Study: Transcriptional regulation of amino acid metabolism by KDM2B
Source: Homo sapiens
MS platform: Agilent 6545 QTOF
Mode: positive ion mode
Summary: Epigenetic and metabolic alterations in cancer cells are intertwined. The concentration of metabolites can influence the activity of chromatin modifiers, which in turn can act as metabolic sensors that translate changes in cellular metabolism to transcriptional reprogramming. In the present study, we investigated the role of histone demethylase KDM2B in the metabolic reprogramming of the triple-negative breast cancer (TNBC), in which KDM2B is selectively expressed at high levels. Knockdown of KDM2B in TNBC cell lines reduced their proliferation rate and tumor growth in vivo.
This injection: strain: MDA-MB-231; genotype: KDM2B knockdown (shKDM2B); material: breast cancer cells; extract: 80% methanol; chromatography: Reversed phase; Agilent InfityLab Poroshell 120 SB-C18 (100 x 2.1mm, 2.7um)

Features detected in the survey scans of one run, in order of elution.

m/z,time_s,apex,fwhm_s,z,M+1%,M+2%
449.2744,564,2.9e5,5,1,21,-
756.8663,564,2.8e5,4,2,66,-
262.1642,564,2.8e5,5,-,-,-
246.1692,564,1.9e5,32,-,-,-
523.2749,565,2.5e5,4,-,-,-
503.2674,565,2.1e5,5,3,84,-
851.8837,565,1.7e5,14,-,-,-
204.1047,566,3.1e5,5,-,-,-
358.2693,566,2.6e5,4,1,17,-
495.2815,566,2.2e5,4,1,27,-
632.5696,567,1.4e6,4,-,-,-
632.3176,567,8.2e5,5,2,105,-
842.7548,567,6.0e5,4,3,138,-
633.0715,567,5.0e5,4,-,-,-
636.5679,567,4.3e5,3,2,48,-
636.8193,567,3.4e5,3,-,-,-
228.1590,567,3.2e5,5,-,-,-
690.3395,567,3.0e5,5,3,113,-
636.3170,567,2.3e5,3,-,-,-
848.0877,567,2.0e5,3,3,131,-
640.0708,567,1.8e5,3,-,-,-
512.2588,567,1.7e5,3,-,-,-
506.2578,567,1.7e5,3,-,-,-
318.1905,568,6.5e5,20,-,-,-
202.1434,568,3.7e5,7,1,17,-
169.1332,568,3.3e5,9,-,-,-
184.1328,568,2.6e5,6,-,-,-
247.2006,568,2.4e5,6,-,-,-
792.4513,568,2.2e5,4,2,82,-
408.2117,568,2.0e5,5,-,-,-
295.9413,570,1.3e6,9,3,68,-
619.2705,570,6.3e5,5,2,82,-
280.1748,570,5.9e5,5,1,13,-
285.2659,570,5.1e5,10,3,59,-
443.4076,570,3.9e5,10,2,53,-
693.6552,570,1.9e5,5,3,122,-
360.2003,570,1.9e5,13,-,-,-
245.1376,571,5.2e5,6,-,-,-
174.1274,571,4.0e5,426,-,-,-
227.1271,571,2.7e5,11,-,-,-
